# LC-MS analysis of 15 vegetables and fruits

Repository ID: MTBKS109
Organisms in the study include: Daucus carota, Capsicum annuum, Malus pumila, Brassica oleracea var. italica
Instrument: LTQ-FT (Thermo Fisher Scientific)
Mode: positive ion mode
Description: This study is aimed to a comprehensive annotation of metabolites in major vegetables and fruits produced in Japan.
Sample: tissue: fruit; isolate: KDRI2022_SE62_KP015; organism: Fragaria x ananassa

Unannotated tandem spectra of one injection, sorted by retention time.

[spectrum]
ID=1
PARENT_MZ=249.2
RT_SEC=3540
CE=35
#M/Z|Int.
100.9|67
114.9|341
116.9|121
172.9|1000
174.9|100
193.0|41
203.1|44
207.1|32
221.0|37
231.1|122
232.0|33

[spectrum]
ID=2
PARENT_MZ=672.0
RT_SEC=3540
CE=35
#M/Z|Int.
208.1|477
223.2|152
267.9|140
309.4|140
342.0|222
351.4|175
383.3|146
421.4|113
424.0|258
465.3|534
467.5|173
473.1|145
483.2|177
484.5|177
490.9|346
492.4|108
506.3|109
507.3|196
509.5|1000
510.2|394
511.3|607
513.2|146
525.3|302
542.5|309
551.2|474
590.6|189
599.5|113
604.9|157
609.2|127
625.9|578
626.7|423
627.3|216
629.5|847
641.3|178
653.5|783
654.4|194

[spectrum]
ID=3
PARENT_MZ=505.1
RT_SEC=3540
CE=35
#M/Z|Int.
153.1|36
227.0|31
257.1|1000
283.4|108
299.3|95
300.7|66
309.4|55
335.5|39
353.1|152
365.2|209
383.0|114
385.0|33
431.5|40
444.8|69
447.7|31
461.4|80
469.0|136
473.3|31
477.5|55
487.1|417

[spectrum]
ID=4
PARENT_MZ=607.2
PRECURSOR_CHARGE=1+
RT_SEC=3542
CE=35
#M/Z|Int.
251.2|30
325.3|59
343.1|189
373.3|83
395.2|142
410.2|1000
411.2|108
423.0|56
518.9|39
559.4|199
567.7|33
577.3|145
589.3|131

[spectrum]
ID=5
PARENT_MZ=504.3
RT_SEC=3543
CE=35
#M/Z|Int.
147.0|173
164.8|217
203.0|134
213.0|84
221.0|184
221.8|134
227.2|81
252.5|62
274.8|104
284.2|280
299.3|165
313.2|136
324.9|85
366.3|95
368.0|87
397.4|62
418.1|156
423.2|114
433.2|84
444.5|123
445.9|257
450.0|68
456.6|64
457.9|258
459.5|165
462.8|250
467.7|59
468.6|91
469.3|191
473.8|69
482.0|79
482.7|146
484.9|158
486.3|1000
487.3|146
498.3|62

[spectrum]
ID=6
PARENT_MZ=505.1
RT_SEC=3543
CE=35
#M/Z|Int.
153.1|40
212.9|31
248.5|54
255.2|34
257.0|1000
271.1|67
277.0|50
280.9|34
281.5|47
282.9|33
284.1|34
299.1|281
306.4|53
309.6|48
313.2|133
342.3|37
352.9|170
355.4|31
365.1|137
383.2|103
401.1|53
407.2|31
414.6|62
424.3|44
441.0|36
445.1|33
455.0|32
458.9|61
463.5|34
469.1|289
475.5|59
481.3|38
484.2|61
486.3|96
487.1|865
502.0|44

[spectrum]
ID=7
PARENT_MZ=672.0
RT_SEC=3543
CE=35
#M/Z|Int.
269.1|138
339.4|184
355.4|144
360.6|588
381.3|299
386.2|132
410.7|583
415.0|241
427.3|183
455.2|421
463.0|137
466.3|1000
491.5|506
492.2|184
496.1|448
497.0|132
500.6|150
509.5|337
510.1|144
518.1|233
521.3|292
537.5|254
541.4|287
555.6|273
597.9|524
608.8|203
625.3|583
627.2|158
635.5|319
639.3|377
642.2|802
653.1|932
654.3|855
662.3|229
665.3|293
672.3|390

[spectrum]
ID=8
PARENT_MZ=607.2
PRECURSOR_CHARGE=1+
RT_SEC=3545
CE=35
#M/Z|Int.
325.1|124
343.1|129
373.2|80
395.2|248
406.3|50
410.2|1000
411.3|193
423.1|138
559.3|129
576.8|70
577.5|30
588.5|37
589.3|103

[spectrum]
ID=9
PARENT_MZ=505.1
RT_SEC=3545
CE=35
#M/Z|Int.
195.2|78
203.2|65
209.0|46
224.8|52
230.9|55
257.1|1000
269.0|30
281.4|61
284.2|70
285.3|44
293.1|31
299.0|215
310.1|53
317.2|33
333.5|91
345.2|33
347.4|40
349.2|56
353.2|143
357.3|90
365.2|315
383.1|49
400.1|36
405.3|36
409.8|56
431.2|61
447.3|38
459.4|31
461.4|40
464.0|36
469.4|120
470.3|54
487.2|684

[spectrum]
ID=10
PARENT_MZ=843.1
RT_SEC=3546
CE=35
#M/Z|Int.
365.2|864
486.4|334
498.8|521
557.4|312
579.5|213
615.6|511
629.6|764
631.6|595
681.6|238
711.2|288
729.2|458
736.5|321
747.2|164
748.0|263
750.6|619
770.8|177
780.5|446
782.9|436
783.5|535
806.4|363
824.3|1000
825.5|470

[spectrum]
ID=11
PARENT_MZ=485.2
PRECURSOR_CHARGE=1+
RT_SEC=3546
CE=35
#M/Z|Int.
149.0|83
195.2|128
197.1|162
207.5|153
222.9|60
225.1|75
235.1|111
261.2|1000
269.1|253
279.3|76
281.1|165
296.9|112
301.8|63
309.0|67
311.3|69
313.2|120
314.8|130
325.1|69
327.0|236
352.9|223
355.0|495
367.3|114
383.6|81
395.5|88
397.2|102
411.3|73
424.5|203
426.2|139
427.4|173
435.1|82
437.2|258
438.2|141
441.2|110
458.6|198
467.1|878
468.2|367

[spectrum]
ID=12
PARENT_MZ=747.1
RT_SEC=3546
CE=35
#M/Z|Int.
271.0|371
276.8|84
399.2|67
483.2|293
491.4|177
626.1|285
630.2|121
649.1|343
658.9|210
665.7|315
670.4|692
673.0|448
683.3|452
692.2|115
703.4|412
705.3|311
709.4|474
719.5|581
728.2|245
729.3|1000
732.3|85

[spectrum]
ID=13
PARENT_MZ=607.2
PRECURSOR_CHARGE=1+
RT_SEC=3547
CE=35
#M/Z|Int.
219.1|38
325.2|72
343.2|147
373.4|45
395.3|183
396.4|39
406.2|85
410.2|1000
411.3|129
423.2|108
545.2|55
559.3|151
576.4|31
577.3|195
588.9|63

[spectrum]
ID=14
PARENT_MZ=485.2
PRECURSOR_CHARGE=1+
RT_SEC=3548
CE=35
#M/Z|Int.
149.0|307
181.0|43
197.1|67
207.1|114
211.1|162
248.9|57
251.1|68
261.1|489
267.1|46
269.1|140
277.2|64
279.3|74
283.1|105
285.1|82
286.2|58
293.0|64
295.2|91
313.2|115
322.9|57
326.7|42
327.3|117
355.0|312
367.3|77
368.3|83
405.7|66
408.6|41
421.0|41
425.3|127
438.8|99
439.4|46
441.2|96
443.9|49
448.5|65
458.3|49
467.2|1000
470.8|59

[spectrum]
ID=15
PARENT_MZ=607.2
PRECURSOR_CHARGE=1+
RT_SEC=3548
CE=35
#M/Z|Int.
216.2|68
275.3|42
314.2|38
325.1|31
325.9|50
337.2|38
343.0|78
343.9|39
395.4|68
396.2|44
407.0|83
408.4|34
410.1|786
411.3|1000
412.1|50
413.3|38
424.4|82
517.1|85
519.1|92
559.1|42
560.4|96
563.3|112
564.9|36
576.9|108
578.3|30
586.3|59
589.3|57
590.4|93

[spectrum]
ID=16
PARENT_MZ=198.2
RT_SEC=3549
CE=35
#M/Z|Int.
66.9|170
68.8|442
70.9|125
71.9|169
78.9|187
80.9|438
82.9|824
84.3|44
84.9|94
85.8|228
93.0|397
94.9|489
96.0|84
97.0|1000
100.0|284
107.0|539
109.0|117
110.2|42
111.0|268
114.0|383
121.0|474
123.0|69
124.0|97
125.0|190
128.0|258
135.1|112
137.0|53
138.0|79
139.0|87
142.1|74
152.0|225
156.1|151
163.1|81
170.0|83
180.0|433
181.1|57

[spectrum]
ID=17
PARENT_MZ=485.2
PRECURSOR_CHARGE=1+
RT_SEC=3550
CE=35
#M/Z|Int.
149.1|192
157.1|51
180.9|78
185.1|67
213.6|61
253.1|93
254.0|77
261.2|247
271.3|60
279.2|125
285.2|87
295.1|77
299.1|48
300.1|68
311.4|59
353.3|68
354.5|48
355.3|498
359.5|80
367.4|75
382.8|48
387.1|104
389.9|84
395.0|80
397.2|87
411.5|116
439.0|342
441.2|149
444.0|50
449.3|69
453.3|200
459.3|92
466.4|126
467.3|1000
468.6|162
470.3|69

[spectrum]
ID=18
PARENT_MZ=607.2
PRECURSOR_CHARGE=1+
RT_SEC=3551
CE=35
#M/Z|Int.
231.4|31
325.0|104
326.1|33
343.4|80
344.3|33
395.2|187
396.3|54
406.1|44
409.4|36
410.1|1000
411.2|801
412.0|82
423.4|58
424.4|48
440.2|39
443.0|41
465.2|30
490.4|56
517.0|44
526.9|72
550.4|51
551.6|36
555.3|30
559.4|75
560.5|65
576.1|35
577.3|92
578.4|214
589.3|112
590.5|101
592.5|45

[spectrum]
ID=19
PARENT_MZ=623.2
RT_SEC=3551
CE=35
#M/Z|Int.
197.2|133
227.1|285
293.3|298
321.5|356
323.3|632
339.2|237
367.2|147
375.2|111
377.4|111
394.0|625
417.5|247
424.0|443
433.4|154
435.5|186
441.2|154
453.1|104
475.5|492
479.5|182
493.6|536
511.2|318
525.0|478
532.6|699
543.4|228
546.5|198
549.5|153
551.4|561
562.5|269
563.2|119
565.5|152
587.1|97
587.7|182
604.3|206
605.4|1000
607.8|277
614.5|177
623.6|371

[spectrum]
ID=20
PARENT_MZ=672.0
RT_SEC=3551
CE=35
#M/Z|Int.
259.2|89
267.2|54
287.1|84
323.4|125
333.0|88
406.9|452
437.7|62
447.6|63
450.4|116
455.1|120
465.4|206
466.3|240
492.0|75
493.2|74
502.3|76
509.3|1000
510.5|141
519.6|68
538.7|80
541.1|95
545.1|56
552.4|192
567.4|91
573.9|54
575.4|112
577.4|92
583.5|54
587.5|118
612.4|128
617.8|94
625.8|54
627.3|87
636.4|132
639.5|130
653.5|644
654.6|186

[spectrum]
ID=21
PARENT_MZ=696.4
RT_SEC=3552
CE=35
#M/Z|Int.
258.9|103
287.1|223
313.2|400
332.1|103
343.0|369
352.1|226
373.5|110
401.0|263
413.2|327
417.7|204
419.0|198
420.1|67
466.8|274
468.9|710
469.5|775
533.6|304
538.5|201
550.8|254
552.3|167
566.7|120
580.0|379
591.3|463
595.6|247
625.2|74
634.4|81
637.4|181
642.4|327
651.6|406
659.5|658
664.4|397
668.3|364
677.5|139
678.3|1000
679.3|550

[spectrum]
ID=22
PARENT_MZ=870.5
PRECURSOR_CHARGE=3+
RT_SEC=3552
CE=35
#M/Z|Int.
343.2|116
507.4|75
535.4|184
610.4|466
664.5|470
706.3|73
733.3|514
734.0|179
802.4|531
803.5|175
808.3|86
839.8|79
845.7|605
877.5|100
878.5|75
931.4|191
936.1|92
973.5|95
991.8|118
995.1|112
1000.5|323
1001.1|489
1069.6|284
1070.6|107
1126.3|88
1134.1|1000
1134.9|257
1136.4|105
1144.7|400
1145.6|87
1198.6|333
1199.8|220
1465.8|264
1467.0|99
1604.1|81
1732.9|142

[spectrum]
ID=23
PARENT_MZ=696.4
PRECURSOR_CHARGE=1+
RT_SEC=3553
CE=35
#M/Z|Int.
266.8|147
294.9|81
303.4|219
326.3|158
337.0|113
345.1|162
355.2|158
361.0|61
371.0|55
441.4|71
456.3|387
467.5|203
469.4|987
488.2|334
489.3|55
502.2|158
504.6|217
510.2|451
518.2|71
533.5|77
534.2|78
550.1|126
560.0|372
578.2|474
609.6|156
632.2|51
636.4|146
647.8|355
650.5|328
651.5|726
667.8|124
678.0|956
679.0|374
679.7|60
686.7|1000
692.9|350

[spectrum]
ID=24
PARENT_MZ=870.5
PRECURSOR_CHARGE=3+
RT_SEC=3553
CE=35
#M/Z|Int.
343.3|201
517.2|60
535.2|349
599.8|53
610.4|418
664.3|334
668.9|53
729.6|116
733.2|413
735.0|53
802.5|482
803.3|55
839.9|225
845.4|443
846.3|223
853.0|80
858.2|69
877.4|151
931.5|372
956.8|69
973.6|257
1000.5|353
1041.5|106
1069.6|382
1106.8|62
1134.0|1000
1134.8|372
1144.6|506
1198.7|446
1336.5|185
1411.8|71
1430.0|51
1465.8|764
1467.0|70
1603.6|152
1732.9|160

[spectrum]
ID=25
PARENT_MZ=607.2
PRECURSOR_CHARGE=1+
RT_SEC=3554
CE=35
#M/Z|Int.
219.3|41
234.8|52
245.0|43
326.1|36
344.3|52
350.8|48
365.2|44
373.2|34
395.2|55
396.4|31
398.6|50
407.4|61
409.7|206
410.3|776
411.2|1000
412.0|79
423.4|46
424.3|46
425.4|101
495.4|33
515.6|59
517.3|52
528.4|50
537.1|30
554.1|57
555.3|71
560.3|239
562.2|92
563.3|55
564.5|62
576.4|51
577.3|135
578.3|239
589.9|112
590.5|173
591.3|78

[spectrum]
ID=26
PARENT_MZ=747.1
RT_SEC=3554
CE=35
#M/Z|Int.
253.1|171
281.1|75
333.2|91
342.4|102
343.3|191
471.2|203
478.9|184
513.1|83
535.4|164
540.1|157
554.3|511
598.3|140
619.4|132
630.8|182
633.5|239
635.4|171
657.1|165
659.4|181
678.7|142
680.8|213
685.4|194
709.9|159
717.6|304
723.7|176
728.5|867
729.2|125
737.6|1000
746.7|165

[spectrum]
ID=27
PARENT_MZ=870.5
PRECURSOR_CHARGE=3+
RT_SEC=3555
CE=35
#M/Z|Int.
343.1|372
368.8|67
507.3|89
535.3|281
572.4|71
610.5|395
664.4|506
724.5|94
733.4|526
802.5|618
810.5|235
839.6|172
840.2|94
845.2|543
845.8|136
847.0|70
877.3|121
931.6|376
973.4|279
974.1|86
986.5|110
1000.6|556
1069.7|498
1070.5|115
1077.7|64
1107.1|120
1134.0|1000
1134.6|415
1144.6|402
1198.7|519
1211.6|70
1336.6|182
1411.9|72
1465.9|361
1604.1|169
1732.9|190

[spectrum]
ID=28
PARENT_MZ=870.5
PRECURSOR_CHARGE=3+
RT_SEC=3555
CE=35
#M/Z|Int.
267.9|154
427.4|167
593.3|236
610.1|222
622.4|381
659.3|134
664.3|481
683.2|131
690.4|179
797.7|145
802.5|905
810.7|122
812.6|230
826.3|120
828.2|258
834.2|94
839.9|370
840.6|96
845.4|734
853.7|106
870.4|119
873.5|96
877.5|245
936.0|297
941.5|166
973.3|599
1000.6|969
1070.1|476
1134.1|1000
1135.1|305
1144.7|250
1198.6|407
1336.8|608
1411.7|174
1465.3|262
1603.9|280

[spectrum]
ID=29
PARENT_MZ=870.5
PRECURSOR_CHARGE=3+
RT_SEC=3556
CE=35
#M/Z|Int.
268.1|47
343.3|200
507.4|94
535.3|273
599.8|70
610.5|425
611.5|54
664.4|291
733.5|382
802.5|418
803.6|79
810.4|193
839.7|107
840.5|54
845.7|667
853.1|87
877.5|110
913.7|46
931.5|453
932.5|60
973.6|105
974.6|46
1000.5|555
1069.7|301
1070.7|67
1125.3|102
1134.2|1000
1144.6|379
1198.7|379
1199.6|95
1336.7|143
1411.7|71
1465.9|351
1466.9|107
1732.9|119
1734.0|62

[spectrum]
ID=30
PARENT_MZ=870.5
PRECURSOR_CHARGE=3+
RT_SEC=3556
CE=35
#M/Z|Int.
343.2|234
535.4|333
536.4|74
610.4|316
611.4|62
664.4|292
665.5|139
706.4|73
733.6|425
802.5|440
803.6|95
810.3|90
811.3|88
840.0|108
845.7|1000
877.6|106
878.5|75
931.4|281
932.5|89
1000.7|503
1069.6|247
1070.7|176
1134.1|576
1134.8|533
1144.7|246
1145.8|124
1198.5|170
1199.1|92
1199.8|163
1336.5|168
1337.8|80
1411.7|79
1465.9|248
1466.9|113
1732.9|82
1734.0|71
